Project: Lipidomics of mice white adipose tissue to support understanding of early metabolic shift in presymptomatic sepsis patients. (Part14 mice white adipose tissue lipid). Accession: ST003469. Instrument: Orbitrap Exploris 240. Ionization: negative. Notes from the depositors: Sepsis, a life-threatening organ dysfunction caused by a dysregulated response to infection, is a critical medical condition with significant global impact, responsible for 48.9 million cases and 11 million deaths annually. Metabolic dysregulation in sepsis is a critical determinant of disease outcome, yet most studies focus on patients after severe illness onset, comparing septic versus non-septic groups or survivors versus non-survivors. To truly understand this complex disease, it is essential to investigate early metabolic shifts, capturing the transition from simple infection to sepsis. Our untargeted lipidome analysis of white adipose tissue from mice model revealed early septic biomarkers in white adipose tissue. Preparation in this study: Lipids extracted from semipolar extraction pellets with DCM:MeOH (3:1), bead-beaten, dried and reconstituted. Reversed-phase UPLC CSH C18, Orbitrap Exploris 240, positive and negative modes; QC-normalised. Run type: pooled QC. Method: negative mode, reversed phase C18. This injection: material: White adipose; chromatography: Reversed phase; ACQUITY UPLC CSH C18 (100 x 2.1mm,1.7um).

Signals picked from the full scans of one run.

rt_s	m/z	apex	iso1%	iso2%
394	896.083	7.2e5	-	-
394	567.089	2.6e6	49	37
394	663.108	1.6e6	38	-
394	814.032	1.2e6	-	-
394	842.146	8.8e5	-	-
394	771.145	7.4e5	-	-
395	611.132	2.9e6	51	50
395	755.174	2.4e6	-	-
395	203.074	1.8e6	-	-
395	304.914	1.6e6	-	-
395	1424.259	1.5e6	37	-
395	201.071	1.0e6	-	-
395	461.115	9.4e5	-	-
395	843.148	7.8e5	-	-
395	879.076	7.1e5	-	-
395	773.069	2.5e6	66	83
395	662.109	2.1e6	-	-
395	594.042	2.0e6	-	-
395	786.095	1.4e6	76	-
395	816.071	1.3e6	-	-
395	753.155	1.1e6	-	-
395	784.099	1.1e6	-	-
396	767.133	1.1e6	-	-
396	783.099	1.0e6	-	-
396	227.494	7.4e5	-	-
397	757.172	1.2e6	-	-
397	870.046	7.5e5	-	-
397	740.546	1.9e6	50	-
398	800.544	2.0e6	56	-
399	832.090	1.8e6	25	-
399	644.465	6.8e5	-	-
399	1028.049	6.4e5	77	-
399	827.101	6.2e5	-	-
399	880.075	6.2e5	50	-
399	822.115	5.0e5	82	-
399	808.104	3.8e5	-	-
399	754.176	3.8e5	-	-
399	849.111	1.5e6	85	71
400	875.144	8.8e5	67	-
401	821.115	4.7e5	-	-
401	789.143	3.3e5	-	-
401	207.837	3.5e5	-	-
401	590.198	3.1e5	-	-
402	953.122	2.2e6	88	83
402	867.189	3.3e5	-	-
403	556.218	1.1e6	35	55
403	550.183	1.1e6	34	-
403	600.224	3.4e5	54	63
403	221.025	5.6e5	-	-
403	591.329	4.4e5	26	-
403	1068.116	3.1e5	94	-
404	877.125	2.0e6	81	73
404	967.174	1.6e6	86	85
404	371.066	6.8e5	29	20
404	1098.217	5.1e5	54	23
404	745.137	4.3e5	-	-
404	215.868	3.8e5	-	-
404	1043.171	3.7e5	-	-
404	981.225	3.6e5	82	90
404	1019.200	3.4e5	54	54
404	225.025	3.2e5	-	-
405	977.133	1.1e6	89	-
405	240.059	6.5e5	-	-
405	387.097	6.0e5	-	-
405	1070.113	5.8e5	85	109
405	1081.148	5.8e5	85	-
405	235.926	5.5e5	-	-
405	249.978	5.0e5	-	-
405	315.075	4.6e5	-	-
405	239.949	3.4e5	-	-
405	1095.218	8.7e5	84	82
406	1080.143	5.0e5	-	-
407	694.481	3.2e6	45	10
408	877.524	4.0e5	48	-
409	933.127	2.2e6	69	51
409	947.178	1.6e6	85	68
409	815.553	7.1e5	47	-
409	979.129	5.5e5	46	-
409	855.132	4.5e5	52	49
409	880.153	4.0e5	75	75
409	853.137	3.7e5	-	-
409	962.079	2.3e6	82	68
409	952.051	1.6e6	79	99
409	976.132	1.4e6	-	-
409	826.560	5.7e5	57	20
409	944.020	4.0e5	52	45
409	854.137	3.8e5	-	-
410	931.131	1.9e6	-	-
410	969.101	8.8e5	66	38
411	909.549	9.2e5	48	18
411	738.507	8.8e5	52	15
412	967.103	1.1e6	-	-
412	1037.097	4.8e5	-	-
412	918.548	4.3e5	50	24
413	956.150	1.9e6	87	78
413	929.132	1.7e6	84	-
413	932.131	1.3e6	-	-
413	802.128	5.4e5	-	-
413	985.047	4.9e5	66	42
414	1038.078	2.5e6	92	81
414	984.048	4.5e5	-	-
414	983.049	4.3e5	-	-
415	1036.097	5.8e5	-	-
416	1020.019	1.6e6	69	57
416	1018.022	1.2e6	79	-
417	750.529	8.7e5	47	16
417	1055.046	3.3e5	88	98
418	1145.090	3.2e5	110	-
421	720.497	6.5e5	44	-
422	1026.067	7.4e5	81	-
422	1093.040	3.1e5	-	-
422	879.124	1.1e6	52	27
422	1104.066	1.0e6	68	45
422	1102.067	8.5e5	102	-
422	876.575	8.2e5	54	23
422	1083.147	6.7e5	82	72
422	1112.096	6.3e5	91	81
422	1094.037	4.5e5	64	-
422	1081.165	3.8e5	96	-
423	782.637	1.2e6	50	14
423	967.173	9.4e5	92	88
425	958.072	9.5e5	69	56
426	956.073	6.9e5	87	-
426	892.085	3.9e5	79	98
426	221.842	3.5e5	-	-
426	788.545	3.1e5	51	-
426	219.845	4.7e5	-	-
428	834.529	2.2e6	57	18
431	888.059	1.3e6	60	58
431	878.125	1.1e6	-	-
431	886.060	8.7e5	71	-
431	670.482	6.2e5	45	10
431	922.170	4.2e5	42	-
431	951.143	3.6e5	83	-
431	743.193	3.1e5	-	-
432	815.232	1.2e6	76	49
432	860.199	5.9e5	-	-
432	920.157	5.1e5	68	-
432	892.191	5.0e5	-	-
432	901.245	3.9e5	70	42
432	311.169	3.7e5	20	-
432	999.129	3.6e5	99	80
433	863.162	3.1e6	76	69
433	861.197	6.6e5	56	-
433	966.120	4.6e5	-	-
433	930.199	6.3e5	89	59
433	956.104	4.4e5	87	89
434	909.116	2.5e6	59	-
434	727.108	2.2e6	62	48
434	891.192	1.3e6	-	-
434	859.198	8.6e5	-	-
434	844.532	8.1e5	53	17
434	906.502	5.1e5	46	17
434	854.141	5.0e5	78	57
434	952.051	4.6e5	71	84
434	853.135	3.5e5	-	-
435	803.104	1.2e6	-	-
435	804.105	1.0e6	-	-
435	805.104	9.0e5	51	28
435	933.135	6.6e5	65	48
435	732.497	6.3e5	48	12
435	931.144	6.0e5	66	-
435	904.119	4.2e5	65	-
435	963.077	3.4e5	93	48
435	745.120	3.2e5	-	-
437	1028.053	3.2e5	98	94
438	1009.145	6.8e5	56	34
438	1008.148	6.5e5	-	-
438	1038.080	4.5e5	73	69
438	802.127	3.5e5	-	-
439	953.537	4.0e5	56	14
439	801.126	4.0e5	-	-
440	966.102	8.5e5	-	-
441	297.047	1.2e6	-	-
441	371.066	7.9e5	32	19
441	977.132	7.6e5	-	-
441	1095.219	5.1e5	78	75
442	762.507	3.0e6	54	16
442	1027.231	6.8e5	82	91
443	894.547	9.0e5	52	16
443	978.133	8.2e5	66	65
443	816.530	3.3e5	49	49
444	803.196	2.6e6	76	62
444	210.950	6.7e5	-	-
444	969.173	6.3e5	-	-
444	956.517	4.9e5	59	20
444	889.251	4.8e5	85	77
444	871.183	4.8e5	68	-
444	988.168	4.0e5	73	63
445	221.025	6.2e5	-	-
445	256.955	5.6e5	-	-
445	992.067	3.1e5	77	70
446	670.481	8.2e5	46	12
446	967.174	8.0e5	85	-
446	880.121	4.7e5	-	-
446	902.114	4.3e5	78	-
446	970.173	3.7e5	57	-
446	493.242	3.5e5	-	-
446	219.845	4.1e5	-	-
446	299.002	3.1e5	-	-
